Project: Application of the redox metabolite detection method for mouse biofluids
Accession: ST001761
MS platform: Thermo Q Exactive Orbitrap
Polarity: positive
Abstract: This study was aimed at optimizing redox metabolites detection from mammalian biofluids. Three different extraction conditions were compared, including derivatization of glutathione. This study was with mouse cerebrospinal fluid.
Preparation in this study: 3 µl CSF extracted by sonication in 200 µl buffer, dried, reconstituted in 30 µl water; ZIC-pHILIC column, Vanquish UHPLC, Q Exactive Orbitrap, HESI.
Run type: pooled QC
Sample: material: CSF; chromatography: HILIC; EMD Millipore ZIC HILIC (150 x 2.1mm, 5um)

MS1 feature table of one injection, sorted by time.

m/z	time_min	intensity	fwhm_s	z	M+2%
205.017	15.06	2.3e4	20	-	-
172.097	15.09	3.6e4	211	-	-
117.139	15.09	1.9e4	29	-	-
79.021	15.09	1.8e4	15	-	-
183.138	15.11	2.2e4	50	-	-
104.107	15.11	1.8e4	11	-	-
798.997	15.14	3.4e4	29	-	-
140.082	15.14	2.6e4	96	-	-
185.154	15.14	2.4e4	59	-	-
143.154	15.14	2.3e4	21	-	-
476.198	15.14	2.1e4	32	-	-
99.092	15.14	2.0e4	15	-	-
137.071	15.14	2.0e4	15	-	-
254.175	15.14	2.0e4	24	-	-
162.100	15.14	1.9e4	11	-	-
173.117	15.14	1.9e4	11	-	-
488.300	15.16	3.6e4	38	-	-
170.165	15.16	3.5e4	214	-	-
173.201	15.16	3.3e4	24	-	-
405.299	15.16	3.3e4	167	-	-
415.042	15.16	3.2e4	48	-	-
136.076	15.16	2.5e4	51	-	-
220.133	15.16	2.4e4	74	-	-
760.218	15.16	2.1e4	33	-	-
170.129	15.16	2.1e4	39	-	-
380.336	15.16	2.1e4	24	-	-
297.057	15.16	1.9e4	14	-	-
832.239	15.16	1.9e4	18	-	-
137.096	15.16	1.8e4	26	-	-
220.182	15.19	2.4e4	128	-	-
309.227	15.19	2.4e4	51	-	-
147.113	15.19	1.9e4	23	-	-
151.075	15.19	1.8e4	26	-	-
344.034	15.21	1.8e4	20	-	-
457.158	15.24	2.2e4	14	-	-
87.044	15.24	2.1e4	33	-	-
133.101	15.24	2.0e4	21	-	-
98.984	15.29	6.2e4	63	-	-
137.984	15.29	4.3e4	89	-	-
127.075	15.29	3.0e4	127	-	-
136.112	15.29	2.3e4	60	-	-
240.096	15.29	1.9e4	26	-	-
137.025	15.29	1.9e4	12	-	-
139.018	15.31	1.1e5	9	-	-
203.223	15.31	2.1e4	27	-	-
129.066	15.31	2.1e4	15	-	-
118.065	15.34	1.9e4	21	-	-
129.091	15.36	1.9e4	18	-	-
89.071	15.36	1.7e4	32	-	-
104.107	15.36	1.7e4	11	-	-
189.135	15.39	3.7e4	23	-	-
445.119	15.39	2.3e4	60	-	-
180.087	15.39	2.1e4	35	-	-
512.415	15.39	2.1e4	21	-	-
166.046	15.39	1.9e4	35	-	-
232.043	15.39	1.8e4	14	-	-
140.107	15.41	2.7e4	59	-	-
173.117	15.41	2.2e4	17	-	-
223.096	15.41	2.1e4	24	-	-
168.113	15.41	2.0e4	6	-	-
168.158	15.41	1.9e4	30	-	-
121.076	15.41	1.9e4	50	-	-
96.957	15.44	5.4e4	377	-	-
234.149	15.44	2.7e4	21	-	-
293.174	15.44	2.4e4	23	-	-
220.919	15.44	2.2e4	60	-	-
304.936	15.44	2.0e4	24	-	-
223.169	15.44	1.8e4	12	-	-
570.457	15.46	2.9e4	36	-	-
154.097	15.46	2.5e4	41	-	-
211.096	15.46	2.1e4	14	-	-
152.082	15.46	2.1e4	26	-	-
193.134	15.46	1.9e4	38	-	-
210.181	15.46	1.7e4	24	-	-
159.100	15.49	2.3e4	42	-	-
166.086	15.49	1.9e4	12	-	-
197.117	15.49	1.8e4	15	-	-
285.200	15.49	1.7e4	24	-	-
197.154	15.52	2.6e4	74	-	-
126.066	15.52	2.5e4	113	-	-
91.054	15.52	2.0e4	51	-	-
326.146	15.52	2.0e4	41	-	-
213.185	15.52	1.9e4	47	-	-
210.170	15.52	1.8e4	18	-	-
162.099	15.52	1.8e4	23	-	-
98.096	15.52	1.7e4	14	-	-
136.950	15.54	1.0e5	413	-	-
580.322	15.54	3.7e4	39	-	-
200.201	15.54	2.7e4	122	-	-
180.102	15.54	2.4e4	21	-	-
203.143	15.54	2.0e4	20	-	-
144.175	15.54	2.0e4	17	-	-
200.128	15.54	1.7e4	17	-	-
101.071	15.57	4.2e4	44	-	-
261.121	15.57	2.0e4	38	-	-
314.147	15.59	2.5e4	36	-	-
159.065	15.59	2.5e4	63	-	-
445.119	15.59	2.1e4	12	-	-
333.334	15.59	1.9e4	30	-	-
128.143	15.59	1.7e4	20	-	-
189.149	15.62	2.3e4	66	-	-
224.185	15.62	1.9e4	23	-	-
165.113	15.62	1.7e4	9	-	-
164.107	15.62	1.7e4	29	-	-
116.002	15.64	2.0e4	54	-	-
304.937	15.64	1.9e4	23	-	-
308.885	15.67	2.8e4	173	-	-
133.101	15.67	2.2e4	78	-	-
124.076	15.67	1.9e4	21	-	-
261.946	15.67	1.9e4	12	-	-
125.038	15.69	3.2e4	35	-	-
193.122	15.69	2.2e4	41	-	-
123.092	15.69	2.0e4	47	-	-
262.165	15.69	2.0e4	32	-	-
139.018	15.72	1.1e5	14	-	-
234.134	15.72	2.6e4	63	-	-
218.895	15.72	2.3e4	151	-	-
164.136	15.72	2.1e4	42	-	-
79.021	15.72	2.0e4	27	-	-
179.092	15.72	1.7e4	14	-	-
195.138	15.72	1.7e4	26	-	-
140.959	15.74	2.5e4	174	-	-
98.096	15.74	2.3e4	20	-	-
168.150	15.74	2.2e4	17	-	-
460.269	15.74	1.8e4	45	-	-
292.908	15.74	1.7e4	12	-	-
185.092	15.74	1.7e4	17	-	-
74.094	15.77	5.2e4	23	-	-
98.984	15.77	5.0e4	11	-	-
199.133	15.77	2.4e4	57	-	-
437.345	15.77	2.3e4	33	-	-
117.139	15.77	2.1e4	44	-	-
208.133	15.77	1.9e4	18	-	-
312.167	15.77	1.8e4	9	-	-
438.841	15.79	2.8e4	27	-	-
221.138	15.79	2.6e4	226	-	-
708.487	15.79	2.1e4	30	-	-
116.016	15.79	1.9e4	42	-	-
139.018	15.82	1.0e5	17	-	-
120.044	15.84	3.0e4	151	-	-
169.170	15.84	2.4e4	15	-	-
200.128	15.84	1.7e4	21	-	-
98.984	15.87	5.0e4	12	-	-
468.389	15.87	2.7e4	27	-	-
230.140	15.87	2.3e4	125	-	-
164.128	15.87	2.2e4	89	-	-
279.180	15.87	2.0e4	72	-	-
142.098	15.87	1.9e4	8	-	-
156.113	15.87	1.8e4	27	-	-
457.157	15.92	2.1e4	33	-	-
136.076	15.92	2.0e4	41	-	-
167.082	15.94	2.3e4	36	-	-
158.165	15.94	2.2e4	44	-	-
166.046	15.94	2.0e4	15	-	-
163.112	15.94	1.9e4	23	-	-
203.223	15.94	1.8e4	15	-	-
234.149	15.94	1.8e4	15	-	-
125.038	15.97	3.6e4	14	-	-
113.964	15.97	2.9e4	342	-	-
322.295	15.97	2.6e4	145	-	-
177.112	15.97	2.4e4	44	-	-
99.055	15.97	2.3e4	54	-	-
126.128	15.97	2.3e4	81	-	-
400.350	15.97	2.3e4	9	-	-
187.097	15.97	2.1e4	21	-	-
166.064	15.97	1.9e4	12	-	-
184.133	15.97	1.9e4	9	-	-
312.228	15.97	1.9e4	20	-	-
97.076	15.97	1.7e4	14	-	-
250.051	15.99	2.3e4	54	-	-
334.873	15.99	1.8e4	26	-	-
87.044	16.02	2.0e4	38	-	-
74.098	16.04	9.6e4	23	-	-
234.134	16.04	2.1e4	21	-	-
189.123	16.04	2.0e4	26	-	-
305.268	16.07	2.3e4	42	-	-
240.096	16.07	1.8e4	14	-	-
163.098	16.07	1.8e4	11	-	-
422.865	16.09	2.5e4	95	-	-
360.362	16.09	2.2e4	59	-	-
159.157	16.09	2.2e4	84	-	-
268.190	16.09	2.1e4	54	-	-
150.091	16.09	1.8e4	18	-	-
89.071	16.09	1.8e4	27	-	-
74.113	16.12	2.6e4	170	-	-
179.128	16.12	2.5e4	77	-	-
235.154	16.12	2.4e4	110	-	-
99.092	16.12	2.2e4	33	-	-
293.174	16.12	1.8e4	15	-	-
153.066	16.12	1.8e4	36	-	-
98.984	16.14	5.7e4	20	-	-
120.089	16.14	2.6e4	148	-	-
101.107	16.14	2.5e4	20	-	-
760.218	16.14	2.4e4	30	-	-
179.092	16.14	1.7e4	11	-	-
154.097	16.17	2.8e4	103	-	-
100.039	16.17	2.6e4	100	-	-
113.071	16.17	2.2e4	53	-	-
570.456	16.17	2.2e4	32	-	-
227.200	16.17	1.7e4	20	-	-
104.107	16.17	1.7e4	33	-	-
166.134	16.19	2.0e4	12	-	-
196.126	16.19	1.9e4	21	-	-
137.096	16.22	2.1e4	18	-	-
168.113	16.22	1.8e4	21	-	-
165.087	16.24	6.2e4	12	-	-
183.169	16.24	3.1e4	178	-	-
223.096	16.24	2.2e4	97	-	-
418.893	16.24	2.1e4	18	-	-
162.099	16.24	1.8e4	20	-	-
74.094	16.27	6.2e4	23	-	-
327.078	16.27	2.7e4	130	-	-
220.177	16.27	2.6e4	172	-	-
180.102	16.27	2.5e4	33	-	-
212.164	16.27	2.3e4	181	-	-
125.060	16.27	2.2e4	24	-	-
116.002	16.27	2.1e4	11	-	-
96.044	16.27	1.9e4	12	-	-
145.170	16.29	4.4e4	192	-	-
214.032	16.29	3.4e4	80	-	-
202.068	16.29	3.1e4	20	-	-
472.339	16.29	3.1e4	91	-	-
452.880	16.29	2.8e4	140	-	-
129.066	16.29	2.5e4	68	-	-
156.077	16.29	2.3e4	60	-	-
277.179	16.29	1.9e4	24	-	-
208.133	16.29	1.8e4	18	-	-
88.112	16.32	3.3e4	190	-	-
127.123	16.32	2.9e4	74	-	-
159.065	16.32	2.6e4	104	-	-
449.366	16.32	2.4e4	36	-	-
262.143	16.32	2.1e4	15	-	-
170.129	16.32	1.9e4	18	-	-
362.210	16.32	1.8e4	18	-	-
614.482	16.32	1.8e4	11	-	-
139.018	16.34	1.1e5	29	-	-
91.054	16.34	1.9e4	11	-	-
180.159	16.37	3.1e4	178	-	-
130.933	16.37	2.7e4	250	-	-
230.175	16.37	2.6e4	57	-	-
438.840	16.37	2.4e4	33	-	-
173.117	16.37	2.3e4	48	-	-
187.133	16.37	2.2e4	163	-	-
98.984	16.40	5.4e4	11	-	-
251.978	16.40	2.1e4	35	-	-
177.113	16.40	2.0e4	47	-	-
154.123	16.40	1.7e4	27	-	-
251.046	16.40	1.7e4	14	-	-
340.267	16.42	4.8e4	333	-	-
136.112	16.42	2.5e4	62	-	-
512.415	16.42	2.4e4	36	-	-
314.146	16.42	2.2e4	83	-	-
203.223	16.42	2.0e4	18	-	-
760.218	16.42	1.9e4	11	-	-
168.150	16.45	2.3e4	30	-	-
173.154	16.45	2.1e4	62	-	-
163.112	16.45	1.8e4	27	-	-
164.930	16.45	1.8e4	18	-	-
129.091	16.45	1.8e4	20	-	-
109.076	16.47	2.0e4	18	-	-
413.884	16.47	2.0e4	20	-	-
183.138	16.50	2.5e4	15	-	-
123.092	16.50	2.3e4	113	-	-
444.331	16.50	2.0e4	15	-	-
418.893	16.50	1.8e4	36	-	-
220.133	16.52	2.4e4	45	-	-
213.185	16.52	1.9e4	45	-	-
153.102	16.55	2.5e4	255	-	-
164.128	16.55	2.1e4	48	-	-
150.091	16.55	2.1e4	21	-	-
179.092	16.55	2.0e4	26	-	-
250.994	16.55	1.9e4	11	-	-
137.071	16.55	1.8e4	17	-	-
400.349	16.55	1.8e4	11	-	-
208.133	16.55	1.7e4	14	-	-
98.984	16.57	4.4e4	6	-	-
179.128	16.60	2.3e4	12	-	-
140.107	16.60	2.3e4	20	-	-
121.101	16.60	2.0e4	21	-	-
174.112	16.60	1.9e4	39	-	-
139.018	16.62	1.0e5	15	-	-
261.121	16.62	2.7e4	94	-	-
157.086	16.62	2.6e4	106	-	-
457.157	16.62	2.4e4	38	-	-
147.076	16.62	2.4e4	145	-	-
275.258	16.62	2.1e4	17	-	-
96.044	16.62	2.1e4	36	-	-
141.066	16.62	2.1e4	17	-	-
380.241	16.65	2.3e4	86	-	-
205.017	16.65	2.3e4	68	-	-
79.021	16.65	2.2e4	77	-	-
415.211	16.65	1.9e4	50	-	-
99.055	16.65	1.7e4	29	-	-
126.091	16.67	3.1e4	118	-	-
686.199	16.67	2.5e4	202	-	-
89.071	16.67	2.4e4	15	-	-
221.074	16.67	2.3e4	68	-	-
460.269	16.67	1.9e4	27	-	-
128.082	16.67	1.8e4	17	-	-
143.082	16.67	1.7e4	26	-	-
124.041	16.70	3.1e4	180	-	-
468.389	16.70	2.5e4	27	-	-
400.883	16.70	2.5e4	20	-	-
247.226	16.72	2.7e4	298	-	-
375.902	16.72	2.5e4	32	-	-
194.154	16.72	2.3e4	172	-	-
144.102	16.72	2.2e4	65	-	-
250.994	16.72	2.2e4	8	-	-
472.339	16.72	1.8e4	15	-	-
440.943	16.75	6.1e4	41	-	-
74.094	16.75	4.9e4	38	-	-
137.107	16.75	2.2e4	14	-	-
417.238	16.75	2.1e4	39	-	-
279.180	16.75	2.1e4	26	-	-
309.227	16.75	2.1e4	57	-	-
136.076	16.75	2.0e4	26	-	-
201.160	16.75	1.9e4	9	-	-
462.925	16.77	2.6e4	32	-	-
153.139	16.77	2.5e4	57	-	-
550.217	16.77	2.4e4	11	-	-
122.071	16.77	2.4e4	77	-	-
254.175	16.77	2.2e4	107	-	-
118.068	16.80	3.6e4	60	-	-
170.118	16.80	3.0e4	325	-	-
238.180	16.80	2.9e4	320	-	-
126.128	16.80	2.1e4	18	-	-
193.159	16.80	2.0e4	12	-	-
139.018	16.82	1.0e5	9	-	-
124.076	16.82	2.4e4	51	-	-
337.940	16.82	1.9e4	21	-	-
87.044	16.82	1.9e4	23	-	-
169.170	16.82	1.8e4	24	-	-
151.075	16.85	2.6e4	42	-	-
256.175	16.85	2.0e4	26	-	-
168.150	16.85	1.9e4	47	-	-
118.050	16.85	1.8e4	27	-	-
164.136	16.87	2.1e4	29	-	-
167.082	16.87	2.1e4	35	-	-
414.006	16.90	5.2e4	30	-	-
179.128	16.90	1.9e4	14	-	-
165.113	16.90	1.8e4	24	-	-
545.460	16.90	1.7e4	12	-	-
118.086	16.92	7.7e4	86	-	-
104.107	16.92	3.0e4	148	-	-
180.159	16.92	2.4e4	21	-	-
155.154	16.92	2.4e4	145	-	-
154.050	16.92	2.3e4	36	-	-
234.134	16.92	1.9e4	41	-	-
154.123	16.95	2.2e4	84	-	-
173.117	16.95	1.9e4	11	-	-
118.065	16.97	1.9e4	17	-	-
210.112	16.97	1.7e4	20	-	-
139.018	17.00	9.3e4	9	-	-
150.091	17.00	1.9e4	20	-	-
489.397	17.00	1.9e4	14	-	-
131.118	17.00	1.9e4	12	-	-
142.097	17.00	1.7e4	11	-	-
251.070	17.02	3.0e4	163	-	-
180.102	17.02	2.6e4	163	-	-
187.144	17.02	1.8e4	36	-	-
98.984	17.05	5.1e4	20	-	-
262.165	17.05	2.3e4	44	-	-
453.902	17.05	2.1e4	18	-	-
352.971	17.05	2.0e4	14	-	-
460.269	17.05	1.9e4	11	-	-
326.146	17.07	2.2e4	92	-	-
227.200	17.07	2.1e4	30	-	-
164.107	17.07	2.1e4	65	-	-
211.096	17.07	1.7e4	21	-	-
220.919	17.10	2.3e4	97	-	-
144.175	17.10	1.9e4	36	-	-
317.149	17.12	2.4e4	66	-	-
413.884	17.12	2.1e4	21	-	-
187.097	17.12	2.0e4	33	-	-
277.179	17.12	1.8e4	29	-	-
237.169	17.15	3.0e4	116	-	-
195.974	17.15	2.5e4	119	-	-
99.092	17.15	2.1e4	29	-	-
139.018	17.17	1.0e5	9	-	-
257.967	17.20	6.5e4	148	-	-
98.984	17.20	4.9e4	11	-	-
125.038	17.20	3.3e4	95	-	-
250.994	17.20	2.5e4	121	-	-
185.154	17.20	2.4e4	77	-	-
203.223	17.20	2.1e4	38	-	-
116.002	17.20	2.0e4	15	-	-
202.144	17.20	1.9e4	11	-	-
378.900	17.22	4.0e4	137	-	-
133.101	17.22	2.4e4	15	-	-
202.069	17.22	2.3e4	50	-	-
200.128	17.22	2.0e4	27	-	-
251.046	17.22	2.0e4	18	-	-
160.181	17.25	2.6e4	60	-	-
208.133	17.25	1.8e4	20	-	-
96.081	17.28	3.3e4	143	-	-
113.071	17.28	2.8e4	15	-	-
114.111	17.28	2.5e4	124	-	-
137.071	17.28	2.2e4	23	-	-
148.025	17.28	2.1e4	33	-	-
224.185	17.28	1.9e4	26	-	-
